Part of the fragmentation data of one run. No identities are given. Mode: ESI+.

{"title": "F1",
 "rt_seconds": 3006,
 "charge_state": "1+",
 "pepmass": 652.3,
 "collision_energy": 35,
 "mz": [634.2,616.0,562.1,532.0,455.1,437.4,436.8,427.2,411.3,410.2,409.2,393.3,391.3,381.2,359.3,315.3],
 "intensity": [0.057,0.025,0.036,0.027,1.000,0.054,0.025,0.037,0.101,0.077,0.203,0.041,0.023,0.022,0.045,0.022]}

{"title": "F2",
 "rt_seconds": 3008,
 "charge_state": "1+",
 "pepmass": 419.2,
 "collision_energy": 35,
 "mz": [404.1,401.1,391.4,389.1,383.1,377.1,375.2,373.2,365.0,361.3,359.4,355.2,345.3,337.6,333.1,313.1,279.1,249.1],
 "intensity": [0.112,1.000,0.144,0.154,0.369,0.131,0.169,0.088,0.105,0.142,0.238,0.174,0.117,0.171,0.113,0.111,0.110,0.090]}

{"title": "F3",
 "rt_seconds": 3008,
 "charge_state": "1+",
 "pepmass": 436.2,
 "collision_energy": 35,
 "mz": [426.6,419.0,418.4,417.6,401.0,391.1,383.2,373.4,372.2,365.2,337.5,295.5,265.2,249.1,231.0,171.2,135.1,132.0],
 "intensity": [0.087,1.000,0.222,0.206,0.163,0.080,0.301,0.039,0.069,0.129,0.054,0.050,0.109,0.062,0.048,0.043,0.038,0.037]}

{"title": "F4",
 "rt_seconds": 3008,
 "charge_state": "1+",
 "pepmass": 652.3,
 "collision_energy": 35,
 "mz": [633.9,562.0,531.9,473.2,472.2,455.2,437.2,427.3,419.3,411.2,410.2,409.2,393.3,359.3,358.4,346.2],
 "intensity": [0.055,0.029,0.029,0.042,0.028,1.000,0.073,0.049,0.028,0.081,0.079,0.172,0.041,0.047,0.022,0.024]}

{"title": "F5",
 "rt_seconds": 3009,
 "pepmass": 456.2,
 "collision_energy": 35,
 "mz": [438.3,420.2,413.4,412.3,410.4,409.5,394.4,392.2,376.2,360.3,350.4,332.2,324.2,316.2,314.0,294.0,249.5,162.0],
 "intensity": [0.659,0.315,0.265,1.000,0.859,0.494,0.532,0.386,0.191,0.387,0.186,0.148,0.275,0.408,0.197,0.265,0.151,0.183]}

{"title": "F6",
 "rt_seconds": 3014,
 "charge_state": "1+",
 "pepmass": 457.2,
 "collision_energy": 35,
 "mz": [449.6,441.0,423.1,415.3,414.4,397.2,337.3,211.1,193.2,175.1,135.0,133.0],
 "intensity": [0.023,0.241,0.290,0.048,0.021,0.080,0.035,1.000,0.152,0.152,0.096,0.023]}

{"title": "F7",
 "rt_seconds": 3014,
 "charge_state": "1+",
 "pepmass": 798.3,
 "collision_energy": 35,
 "mz": [763.2,762.4,745.4,727.2,557.2,515.3,487.0,473.0,471.3,469.4,455.2,437.2,427.2,413.0,411.3,409.2,393.4,391.1],
 "intensity": [0.043,0.028,0.072,0.062,0.065,1.000,0.041,0.053,0.034,0.094,0.154,0.057,0.063,0.059,0.062,0.052,0.035,0.048]}

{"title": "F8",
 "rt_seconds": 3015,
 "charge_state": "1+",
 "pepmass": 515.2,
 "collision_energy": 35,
 "mz": [498.3,472.1,470.3,469.6,456.3,438.3,428.4,420.3,414.2,412.2,411.3,410.2,396.2,394.3,392.3,378.2,370.2,231.2],
 "intensity": [0.257,0.294,0.707,0.233,1.000,0.758,0.184,0.467,0.345,0.976,0.211,0.470,0.187,0.440,0.312,0.256,0.172,0.191]}

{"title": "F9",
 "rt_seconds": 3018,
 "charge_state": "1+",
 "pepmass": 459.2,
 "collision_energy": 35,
 "mz": [441.1,440.4,423.2,397.2,211.1,193.1,175.2,135.0,133.1],
 "intensity": [0.232,0.050,0.244,0.124,1.000,0.117,0.206,0.113,0.027]}

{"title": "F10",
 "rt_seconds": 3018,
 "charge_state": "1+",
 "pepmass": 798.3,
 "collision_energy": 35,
 "mz": [763.2,745.0,727.1,623.3,557.2,515.3,514.7,497.1,487.2,471.2,469.2,455.1,437.2,427.2,419.3,411.2,409.2,391.3],
 "intensity": [0.066,0.042,0.064,0.037,0.052,1.000,0.097,0.042,0.075,0.071,0.091,0.161,0.070,0.069,0.043,0.065,0.066,0.039]}

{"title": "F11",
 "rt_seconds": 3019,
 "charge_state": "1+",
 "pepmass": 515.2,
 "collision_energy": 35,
 "mz": [498.3,472.0,470.3,469.5,456.3,455.3,438.3,420.3,414.2,412.2,411.2,410.2,394.3,393.4,392.2,368.3,352.2,230.9],
 "intensity": [0.230,0.207,0.813,0.213,0.702,0.219,0.739,0.417,0.341,1.000,0.258,0.375,0.457,0.231,0.335,0.189,0.193,0.184]}

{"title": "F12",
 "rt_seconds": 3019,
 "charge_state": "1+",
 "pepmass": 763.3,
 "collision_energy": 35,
 "mz": [745.3,726.2,719.5,601.3,557.3,515.3,469.3,455.3,437.2,419.3,409.1,401.2,391.3,373.3,361.4,349.4,331.3,271.1],
 "intensity": [0.040,0.021,0.043,0.025,0.036,1.000,0.171,0.057,0.041,0.088,0.033,0.060,0.067,0.022,0.023,0.052,0.025,0.023]}

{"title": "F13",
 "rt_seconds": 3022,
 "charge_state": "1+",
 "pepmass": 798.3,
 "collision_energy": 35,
 "mz": [763.1,745.1,727.2,667.2,557.4,515.2,487.0,471.1,469.1,455.2,437.2,427.2,419.2,413.2,411.3,409.2,393.2,391.1],
 "intensity": [0.057,0.039,0.052,0.026,0.048,1.000,0.040,0.045,0.100,0.114,0.039,0.060,0.042,0.065,0.041,0.075,0.026,0.037]}

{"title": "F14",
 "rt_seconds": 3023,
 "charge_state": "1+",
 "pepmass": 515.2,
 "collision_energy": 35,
 "mz": [472.3,470.1,456.3,455.3,438.3,428.4,420.3,414.3,412.3,411.3,410.2,396.2,394.2,392.2,368.2,364.3,231.1,161.0],
 "intensity": [0.166,1.000,0.666,0.209,0.645,0.155,0.339,0.361,0.832,0.203,0.415,0.157,0.363,0.254,0.169,0.157,0.150,0.157]}

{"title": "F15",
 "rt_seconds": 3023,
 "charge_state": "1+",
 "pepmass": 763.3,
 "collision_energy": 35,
 "mz": [745.3,600.8,557.1,515.3,513.2,469.2,455.1,453.2,437.2,419.2,409.1,391.0,377.3,373.3,349.3,335.2,321.2,295.2],
 "intensity": [0.067,0.031,0.042,1.000,0.022,0.114,0.070,0.021,0.068,0.128,0.051,0.036,0.028,0.026,0.036,0.040,0.035,0.021]}

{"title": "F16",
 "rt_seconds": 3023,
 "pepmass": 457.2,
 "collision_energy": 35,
 "mz": [439.4,438.4,434.3,421.1,416.1,413.3,411.5,398.9,395.2,393.3,371.1,367.1,336.4,325.2,295.3,253.3],
 "intensity": [0.117,0.049,0.020,0.052,0.028,1.000,0.042,0.025,0.040,0.033,0.064,0.027,0.020,0.026,0.047,0.023]}

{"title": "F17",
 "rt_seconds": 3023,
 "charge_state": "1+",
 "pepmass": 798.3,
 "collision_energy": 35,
 "mz": [764.1,763.0,745.0,728.0,727.0,668.5,624.5,623.1,516.3,515.2,498.2,471.0,470.2,469.1,455.1,427.2,414.4,392.7],
 "intensity": [0.112,0.193,0.059,0.065,0.065,0.046,0.068,0.049,0.629,1.000,0.048,0.052,0.042,0.087,0.165,0.045,0.039,0.072]}

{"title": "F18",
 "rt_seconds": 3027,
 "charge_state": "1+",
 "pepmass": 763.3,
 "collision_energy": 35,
 "mz": [754.9,745.4,744.7,601.2,557.5,515.2,479.1,469.3,455.2,453.2,437.2,419.2,409.3,393.1,391.5,373.4,349.1,321.3],
 "intensity": [0.021,0.058,0.023,0.038,0.043,1.000,0.037,0.236,0.068,0.027,0.107,0.077,0.059,0.036,0.061,0.026,0.057,0.028]}

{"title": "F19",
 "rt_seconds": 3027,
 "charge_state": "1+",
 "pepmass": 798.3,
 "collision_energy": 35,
 "mz": [780.7,763.5,728.0,726.9,557.4,550.1,516.2,515.2,487.3,469.2,456.2,455.2,438.2,428.2,427.2,414.1,413.3,393.5],
 "intensity": [0.069,0.115,0.095,0.069,0.071,0.074,0.598,1.000,0.079,0.150,0.070,0.134,0.071,0.093,0.136,0.071,0.125,0.071]}

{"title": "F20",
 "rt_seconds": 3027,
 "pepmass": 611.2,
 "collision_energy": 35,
 "mz": [593.3,592.4,575.1,567.4,564.8,557.1,553.5,491.0,489.1,465.0,449.2,448.6,447.2,413.3,369.3,345.2,303.2,289.2],
 "intensity": [0.849,0.307,0.396,0.353,0.129,0.110,0.152,0.142,0.186,0.774,0.688,0.261,0.545,0.146,0.105,0.345,1.000,0.114]}

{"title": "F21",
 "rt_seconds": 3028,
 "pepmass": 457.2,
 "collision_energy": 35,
 "mz": [439.3,413.2,371.3],
 "intensity": [0.048,1.000,0.047]}

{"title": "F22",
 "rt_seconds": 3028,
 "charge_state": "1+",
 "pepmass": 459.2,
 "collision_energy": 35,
 "mz": [451.6,450.6,443.4,442.1,424.3,416.3,400.8,397.2,393.7,388.4,385.7,357.3,331.0,298.2,212.1,211.2,194.2,193.1],
 "intensity": [0.122,0.187,0.352,1.000,0.639,0.205,0.185,0.133,0.239,0.149,0.451,0.213,0.152,0.482,0.564,0.521,0.100,0.097]}

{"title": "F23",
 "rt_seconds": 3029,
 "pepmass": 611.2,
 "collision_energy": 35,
 "mz": [593.2,592.3,575.1,566.8,549.4,489.0,465.0,449.0,448.2,447.2,431.1,429.2,413.3,355.2,347.4,345.3,303.1,277.2],
 "intensity": [0.892,0.479,0.492,0.143,0.151,0.230,0.847,0.919,0.160,0.375,0.352,0.192,0.199,0.149,0.200,0.359,1.000,0.166]}

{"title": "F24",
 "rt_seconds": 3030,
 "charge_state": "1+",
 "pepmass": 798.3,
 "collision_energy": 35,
 "mz": [780.8,772.4,764.3,756.6,754.0,727.0,623.1,558.2,516.3,515.2,473.3,469.3,454.7,438.2,414.3,409.2,389.2,336.4],
 "intensity": [0.177,0.118,0.116,0.085,0.166,0.076,0.069,0.087,0.942,1.000,0.068,0.177,0.081,0.082,0.081,0.091,0.071,0.071]}

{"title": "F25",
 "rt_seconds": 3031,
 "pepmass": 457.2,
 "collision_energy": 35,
 "mz": [439.5,438.8,413.3,371.3,295.1],
 "intensity": [0.045,0.025,1.000,0.072,0.024]}

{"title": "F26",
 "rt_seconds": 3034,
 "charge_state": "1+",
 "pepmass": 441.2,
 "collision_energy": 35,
 "mz": [397.2,355.3],
 "intensity": [1.000,0.063]}

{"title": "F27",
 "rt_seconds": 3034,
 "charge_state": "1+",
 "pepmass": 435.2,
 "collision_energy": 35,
 "mz": [418.2,417.3,416.4,404.8,399.0,381.2,373.4,371.2,357.9,355.1,309.4,296.4,273.2,257.2,236.2,223.2,187.0,169.1],
 "intensity": [0.035,0.430,0.331,0.033,0.091,0.040,0.029,0.038,0.079,0.035,0.044,0.050,0.071,0.028,0.030,0.039,1.000,0.385]}

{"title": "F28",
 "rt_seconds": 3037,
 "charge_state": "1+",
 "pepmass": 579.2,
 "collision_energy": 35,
 "mz": [561.1,543.1,525.1,441.1,417.2,399.1,381.1,339.2,315.2,297.1,273.1,195.0],
 "intensity": [0.509,0.413,0.079,0.052,0.046,0.043,0.085,0.055,0.197,0.021,1.000,0.056]}

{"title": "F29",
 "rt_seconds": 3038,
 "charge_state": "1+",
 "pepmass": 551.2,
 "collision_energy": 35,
 "mz": [389.2],
 "intensity": [1.000]}

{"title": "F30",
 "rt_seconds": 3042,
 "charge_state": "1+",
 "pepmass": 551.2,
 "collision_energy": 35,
 "mz": [389.2],
 "intensity": [1.000]}

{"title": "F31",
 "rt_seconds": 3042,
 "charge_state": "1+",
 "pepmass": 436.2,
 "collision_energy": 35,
 "mz": [419.0,418.3,417.4,401.0,391.3,383.1,372.3,365.2,356.3,277.1,265.0,248.9,188.2,187.1,170.7,153.1,139.2,135.0],
 "intensity": [1.000,0.213,0.054,0.113,0.041,0.181,0.034,0.131,0.035,0.037,0.029,0.053,0.031,0.032,0.065,0.033,0.031,0.031]}

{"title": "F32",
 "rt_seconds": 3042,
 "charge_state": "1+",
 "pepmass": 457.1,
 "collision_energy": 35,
 "mz": [439.3,438.3,413.2,371.2,295.1],
 "intensity": [0.082,0.058,1.000,0.054,0.021]}

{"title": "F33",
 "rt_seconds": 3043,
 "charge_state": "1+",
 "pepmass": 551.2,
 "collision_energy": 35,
 "mz": [390.2,389.2],
 "intensity": [0.229,1.000]}

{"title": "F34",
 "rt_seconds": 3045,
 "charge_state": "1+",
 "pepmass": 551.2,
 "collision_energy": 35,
 "mz": [389.2],
 "intensity": [1.000]}

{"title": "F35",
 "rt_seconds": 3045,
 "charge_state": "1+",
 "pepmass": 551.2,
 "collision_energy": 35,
 "mz": [390.3,389.1],
 "intensity": [0.231,1.000]}

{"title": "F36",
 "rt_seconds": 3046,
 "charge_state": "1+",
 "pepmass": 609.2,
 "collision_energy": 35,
 "mz": [591.0,573.1,565.5,555.1,536.9,471.1,446.9,429.1,411.1,369.2,361.2,345.2,327.2,303.2,194.9],
 "intensity": [1.000,0.667,0.030,0.169,0.025,0.060,0.064,0.044,0.117,0.080,0.032,0.192,0.039,0.585,0.066]}

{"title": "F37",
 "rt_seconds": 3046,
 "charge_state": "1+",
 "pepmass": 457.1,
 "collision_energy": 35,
 "mz": [439.2,438.2,413.2,395.2,371.3,353.3,295.3,247.2,213.0],
 "intensity": [0.085,0.035,1.000,0.026,0.042,0.032,0.071,0.020,0.025]}

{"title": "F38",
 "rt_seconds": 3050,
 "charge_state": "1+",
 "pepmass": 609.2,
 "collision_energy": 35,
 "mz": [592.2,591.5,574.1,573.5,556.1,448.2,430.2,429.3,412.2,411.3,370.0,346.2,345.1,328.2,327.1,304.2,303.2,195.0],
 "intensity": [1.000,0.392,0.819,0.184,0.145,0.033,0.059,0.037,0.057,0.045,0.044,0.167,0.162,0.057,0.049,0.360,0.311,0.043]}

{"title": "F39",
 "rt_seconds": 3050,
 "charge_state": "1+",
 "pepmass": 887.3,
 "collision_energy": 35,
 "mz": [869.1,419.2,404.1,389.2,361.2],
 "intensity": [0.086,1.000,0.050,0.157,0.032]}

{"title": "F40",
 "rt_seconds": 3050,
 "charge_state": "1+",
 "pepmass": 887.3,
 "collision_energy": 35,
 "mz": [870.3,869.1,420.3,419.2,404.2,390.2,389.1,361.2],
 "intensity": [0.077,0.037,0.485,1.000,0.069,0.080,0.184,0.049]}

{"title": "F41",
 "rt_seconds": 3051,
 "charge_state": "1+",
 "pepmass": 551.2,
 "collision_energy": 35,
 "mz": [390.2,389.2],
 "intensity": [0.218,1.000]}

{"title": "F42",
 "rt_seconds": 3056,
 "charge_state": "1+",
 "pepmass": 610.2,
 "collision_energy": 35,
 "mz": [592.2,591.4,590.6,574.1,556.2,544.7,472.2,448.0,430.1,412.2,411.1,370.2,346.1,345.2,304.2,303.1,195.0,178.0],
 "intensity": [1.000,0.150,0.023,0.719,0.105,0.029,0.059,0.038,0.043,0.051,0.079,0.090,0.109,0.047,0.296,0.271,0.040,0.024]}

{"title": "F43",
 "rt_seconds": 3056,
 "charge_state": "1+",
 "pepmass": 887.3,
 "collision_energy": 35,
 "mz": [869.2,419.2,404.2,389.2,361.1],
 "intensity": [0.055,1.000,0.052,0.161,0.022]}

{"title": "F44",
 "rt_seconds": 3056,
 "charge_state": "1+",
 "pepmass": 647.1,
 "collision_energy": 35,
 "mz": [637.6,629.2,603.4,601.3,587.2,586.5,572.4,560.4,559.3,556.7,545.3,535.9,485.4,483.4,467.4,399.1,341.1,329.1],
 "intensity": [0.188,1.000,0.224,0.408,0.985,0.224,0.198,0.243,0.180,0.169,0.251,0.188,0.428,0.250,0.226,0.177,0.173,0.303]}

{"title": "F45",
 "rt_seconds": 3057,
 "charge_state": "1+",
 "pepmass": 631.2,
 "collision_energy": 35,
 "mz": [613.2,612.3,571.2,570.3,569.3,487.2,481.2,445.2,419.2,329.1,325.2],
 "intensity": [0.101,0.032,0.114,0.055,1.000,0.076,0.087,0.035,0.072,0.131,0.134]}

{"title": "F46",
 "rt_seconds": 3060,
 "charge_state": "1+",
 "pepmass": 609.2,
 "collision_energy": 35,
 "mz": [592.1,591.3,574.1,573.2,565.4,556.2,472.1,448.1,447.1,430.2,411.9,394.2,370.2,346.2,345.2,327.2,304.1,303.2],
 "intensity": [1.000,0.365,0.893,0.115,0.056,0.204,0.060,0.074,0.046,0.082,0.139,0.036,0.048,0.201,0.109,0.074,0.416,0.332]}

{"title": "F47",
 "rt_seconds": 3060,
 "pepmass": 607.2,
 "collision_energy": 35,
 "mz": [589.3,588.5,575.0,571.2,563.4,561.2,523.3,486.4,426.9,397.3,369.0,359.4,351.3,301.2,300.4,299.7,207.1,174.9],
 "intensity": [1.000,0.173,0.053,0.134,0.066,0.058,0.053,0.051,0.135,0.080,0.368,0.141,0.050,0.486,0.141,0.050,0.449,0.079]}

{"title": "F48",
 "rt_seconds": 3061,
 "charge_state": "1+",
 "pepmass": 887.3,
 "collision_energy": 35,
 "mz": [869.2,725.2,419.2,404.1,389.2,361.1],
 "intensity": [0.079,0.055,1.000,0.052,0.149,0.026]}

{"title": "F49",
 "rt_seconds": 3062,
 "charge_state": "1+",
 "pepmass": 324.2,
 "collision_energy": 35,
 "mz": [306.1,268.2,212.0],
 "intensity": [0.032,1.000,0.037]}

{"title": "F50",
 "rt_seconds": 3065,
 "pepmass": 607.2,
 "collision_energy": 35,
 "mz": [589.0,575.1,571.4,570.2,562.8,521.2,507.1,427.2,369.0,368.3,359.1,305.2,301.1,300.3,273.2,258.1,207.0,174.7],
 "intensity": [1.000,0.041,0.151,0.042,0.031,0.050,0.030,0.066,0.231,0.036,0.159,0.029,0.298,0.114,0.031,0.047,0.485,0.033]}

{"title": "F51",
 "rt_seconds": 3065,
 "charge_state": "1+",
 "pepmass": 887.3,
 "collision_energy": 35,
 "mz": [870.1,869.1,726.1,725.1,420.3,419.2,404.3,390.2,389.2,361.2],
 "intensity": [0.041,0.050,0.154,0.202,0.400,1.000,0.026,0.051,0.176,0.033]}

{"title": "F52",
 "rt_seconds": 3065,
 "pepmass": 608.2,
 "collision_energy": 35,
 "mz": [592.7,590.2,586.8,577.3,575.3,572.3,562.4,560.1,474.7,419.0,416.3,370.2,369.1,352.1,302.1,301.2,208.1,207.1],
 "intensity": [0.168,1.000,0.084,0.085,0.158,0.138,0.114,0.086,0.116,0.080,0.079,0.323,0.187,0.174,0.080,0.094,0.106,0.349]}

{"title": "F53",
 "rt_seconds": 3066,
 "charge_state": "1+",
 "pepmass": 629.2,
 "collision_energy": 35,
 "mz": [614.4,611.3,610.4,601.3,585.3,584.4,574.2,573.2,545.2,478.6,477.2,465.1,449.3,447.1,409.2,407.1,391.2,367.3],
 "intensity": [0.035,0.213,0.046,0.251,0.107,0.048,0.157,1.000,0.105,0.044,0.147,0.056,0.061,0.038,0.264,0.105,0.087,0.052]}

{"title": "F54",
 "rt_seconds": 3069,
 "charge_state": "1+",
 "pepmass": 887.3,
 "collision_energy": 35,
 "mz": [869.2,726.1,725.1,420.2,419.2,404.1,390.1,389.2,361.2],
 "intensity": [0.037,0.097,0.367,0.191,1.000,0.041,0.023,0.143,0.028]}

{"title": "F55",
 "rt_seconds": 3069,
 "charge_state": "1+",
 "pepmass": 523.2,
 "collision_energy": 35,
 "mz": [505.2,479.3,464.4,463.2,462.3,461.2,421.2,379.2,329.2,311.2,267.0,185.0],
 "intensity": [0.145,0.115,0.021,0.518,0.037,1.000,0.086,0.255,0.442,0.032,0.040,0.045]}

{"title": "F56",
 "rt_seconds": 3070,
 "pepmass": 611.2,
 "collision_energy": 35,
 "mz": [593.2,592.5,575.1,567.3,557.2,525.4,520.7,491.0,465.1,449.1,447.1,439.5,435.7,411.3,347.2,345.2,303.2,289.2],
 "intensity": [1.000,0.226,0.376,0.342,0.118,0.141,0.068,0.085,0.472,0.572,0.233,0.100,0.078,0.149,0.181,0.307,0.488,0.090]}

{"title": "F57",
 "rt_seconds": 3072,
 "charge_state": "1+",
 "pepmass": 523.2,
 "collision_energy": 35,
 "mz": [505.3,479.5,464.4,463.3,462.3,461.3,421.2,379.3,329.1,267.1,185.0],
 "intensity": [0.100,0.024,0.026,0.510,0.064,1.000,0.072,0.265,0.352,0.049,0.040]}

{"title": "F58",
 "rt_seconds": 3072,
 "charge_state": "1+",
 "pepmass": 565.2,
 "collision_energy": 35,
 "mz": [547.2,546.6,529.1,511.1,493.1,445.0,443.1,427.2,419.1,403.0,401.2,385.1,367.2,365.2,323.1,299.2,281.2,257.1],
 "intensity": [0.124,0.038,0.122,0.130,0.024,0.038,0.080,0.026,0.367,1.000,0.281,0.273,0.137,0.033,0.076,0.145,0.037,0.408]}

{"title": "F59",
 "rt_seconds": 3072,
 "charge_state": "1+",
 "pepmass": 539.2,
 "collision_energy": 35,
 "mz": [527.2,521.3,520.4,498.1,495.3,494.4,479.2,478.5,477.3,476.4,451.3,437.2,418.3,395.3,377.2,358.2,345.3,283.4],
 "intensity": [0.100,0.219,0.237,0.064,1.000,0.055,0.482,0.109,0.364,0.187,0.043,0.467,0.055,0.056,0.140,0.045,0.329,0.045]}

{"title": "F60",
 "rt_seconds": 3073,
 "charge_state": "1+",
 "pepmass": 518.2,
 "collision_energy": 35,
 "mz": [509.6,500.5,482.9,471.1,465.1,464.5,447.2,446.6,363.1,321.1,306.9,303.2,289.2,285.2,261.2,253.3,195.1,162.9],
 "intensity": [0.297,0.175,1.000,0.220,0.672,0.216,0.849,0.293,0.778,0.659,0.890,0.776,0.217,0.242,0.432,0.206,0.603,0.275]}

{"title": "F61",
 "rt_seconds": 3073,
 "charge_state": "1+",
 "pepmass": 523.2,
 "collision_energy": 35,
 "mz": [506.2,505.1,494.3,493.3,464.3,463.3,462.2,461.2,422.2,421.2,380.2,379.2,330.2,329.1,267.1,185.0],
 "intensity": [0.141,0.022,0.026,0.025,0.431,0.200,1.000,0.310,0.069,0.032,0.198,0.161,0.242,0.294,0.028,0.029]}

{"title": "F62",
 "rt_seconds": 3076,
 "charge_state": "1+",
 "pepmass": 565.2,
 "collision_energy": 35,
 "mz": [547.2,529.1,511.1,493.0,445.2,443.1,427.1,419.0,403.1,401.2,385.1,383.2,367.1,323.2,317.2,299.2,281.1,257.1],
 "intensity": [0.067,0.116,0.099,0.023,0.044,0.082,0.025,0.293,1.000,0.252,0.247,0.028,0.194,0.081,0.020,0.121,0.029,0.461]}

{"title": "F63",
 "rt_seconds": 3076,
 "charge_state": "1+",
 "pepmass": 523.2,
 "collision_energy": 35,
 "mz": [505.3,482.3,464.3,463.2,462.4,461.3,421.3,379.2,329.1,267.1,185.1],
 "intensity": [0.106,0.024,0.023,0.497,0.054,1.000,0.078,0.311,0.415,0.047,0.034]}

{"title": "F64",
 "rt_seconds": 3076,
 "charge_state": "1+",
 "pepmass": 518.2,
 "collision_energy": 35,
 "mz": [500.3,482.9,465.3,464.6,447.1,363.2,323.4,321.2,320.6,318.3,306.8,303.2,289.0,285.1,261.0,219.2,195.0,163.0],
 "intensity": [0.173,0.777,0.439,0.267,1.000,0.268,0.095,0.416,0.167,0.121,0.954,0.575,0.287,0.433,0.348,0.211,0.412,0.353]}

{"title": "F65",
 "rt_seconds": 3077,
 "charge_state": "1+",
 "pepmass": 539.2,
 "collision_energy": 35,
 "mz": [527.2,521.2,520.5,495.4,481.5,479.1,477.2,455.0,453.2,437.2,409.3,395.2,345.2,313.1,291.0,267.0,215.9,199.1],
 "intensity": [0.029,0.193,0.038,0.368,0.041,1.000,0.134,0.034,0.049,0.321,0.051,0.076,0.244,0.037,0.064,0.038,0.030,0.060]}

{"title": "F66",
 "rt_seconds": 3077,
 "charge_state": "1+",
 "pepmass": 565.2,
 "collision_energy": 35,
 "mz": [548.1,547.0,530.2,529.1,512.2,511.1,443.1,420.1,419.0,404.1,403.0,401.1,385.0,367.1,323.3,317.2,299.1,257.0],
 "intensity": [0.052,0.132,0.083,0.191,0.055,0.078,0.141,0.081,0.430,0.127,1.000,0.269,0.199,0.131,0.061,0.054,0.187,0.349]}

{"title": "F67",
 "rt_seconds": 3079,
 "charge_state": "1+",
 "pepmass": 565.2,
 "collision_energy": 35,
 "mz": [547.1,529.1,511.1,445.0,443.1,427.1,419.1,403.1,401.2,385.0,383.2,367.2,323.2,299.1,281.2,257.2],
 "intensity": [0.071,0.154,0.091,0.031,0.104,0.029,0.325,1.000,0.237,0.248,0.030,0.165,0.070,0.170,0.031,0.412]}

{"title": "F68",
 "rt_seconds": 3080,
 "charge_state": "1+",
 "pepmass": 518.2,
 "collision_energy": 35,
 "mz": [482.9,481.7,465.0,447.0,429.2,363.0,339.0,321.1,306.9,303.2,289.0,285.1,270.7,261.1,247.1,204.9,195.1,163.0],
 "intensity": [0.742,0.101,0.592,1.000,0.118,0.471,0.083,0.246,0.801,0.637,0.164,0.348,0.073,0.298,0.214,0.074,0.452,0.320]}

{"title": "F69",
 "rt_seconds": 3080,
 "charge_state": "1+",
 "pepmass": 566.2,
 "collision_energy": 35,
 "mz": [548.0,547.0,529.1,511.1,445.1,443.3,427.1,420.1,419.0,404.2,403.1,401.1,385.1,367.1,323.1,299.2,258.1,257.0],
 "intensity": [0.051,0.144,0.214,0.148,0.070,0.114,0.067,0.048,0.490,0.111,1.000,0.374,0.220,0.147,0.062,0.222,0.065,0.526]}

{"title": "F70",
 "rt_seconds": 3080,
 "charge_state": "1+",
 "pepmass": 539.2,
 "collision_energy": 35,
 "mz": [521.2,520.4,509.7,495.3,494.3,480.4,479.1,477.3,453.4,452.4,446.5,437.0,418.4,395.1,377.6,345.0,309.4,214.2],
 "intensity": [0.329,0.043,0.041,0.223,0.075,0.037,1.000,0.525,0.040,0.053,0.032,0.536,0.029,0.157,0.061,0.210,0.047,0.028]}

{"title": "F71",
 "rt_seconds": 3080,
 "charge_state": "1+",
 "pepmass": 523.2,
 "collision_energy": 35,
 "mz": [506.3,505.3,493.2,464.2,463.3,462.3,461.2,422.3,421.2,380.2,379.1,330.2,329.1,311.2,268.0,267.1,227.1,185.0],
 "intensity": [0.098,0.077,0.030,0.488,0.430,1.000,0.809,0.078,0.079,0.230,0.290,0.185,0.451,0.034,0.026,0.050,0.026,0.060]}

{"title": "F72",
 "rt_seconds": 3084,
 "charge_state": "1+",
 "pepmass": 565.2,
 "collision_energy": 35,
 "mz": [547.1,530.1,529.1,511.1,445.2,443.1,427.3,420.0,419.0,404.1,403.0,401.1,386.1,385.1,367.2,323.2,299.2,257.1],
 "intensity": [0.139,0.059,0.316,0.105,0.067,0.130,0.064,0.071,0.401,0.182,1.000,0.363,0.051,0.198,0.129,0.068,0.176,0.362]}

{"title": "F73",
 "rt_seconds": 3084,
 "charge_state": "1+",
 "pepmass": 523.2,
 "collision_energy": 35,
 "mz": [506.2,505.3,493.3,464.3,463.4,462.3,461.3,422.2,421.3,380.2,379.2,330.2,329.2,311.1,268.1,267.0,185.1],
 "intensity": [0.116,0.055,0.025,0.446,0.317,1.000,0.469,0.076,0.059,0.194,0.179,0.224,0.375,0.030,0.021,0.039,0.041]}

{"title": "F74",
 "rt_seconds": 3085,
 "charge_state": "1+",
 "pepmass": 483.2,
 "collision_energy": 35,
 "mz": [474.8,474.2,465.4,464.7,462.0,439.5,431.3,425.8,425.1,423.2,381.2,369.1,338.9,325.4,321.2,307.2,303.2,287.0],
 "intensity": [0.518,0.167,1.000,0.517,0.202,0.812,0.167,0.173,0.187,0.191,0.324,0.189,0.305,0.174,0.447,0.411,0.302,0.167]}

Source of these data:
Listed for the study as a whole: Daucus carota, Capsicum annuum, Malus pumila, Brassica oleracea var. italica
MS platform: LTQ-FT (Thermo Fisher Scientific)
This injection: isolate: KDRI2022_SE62_KP010; organism: Citrus unshiu; tissue: peeled fruit
Project: LC-MS analysis of 15 vegetables and fruits
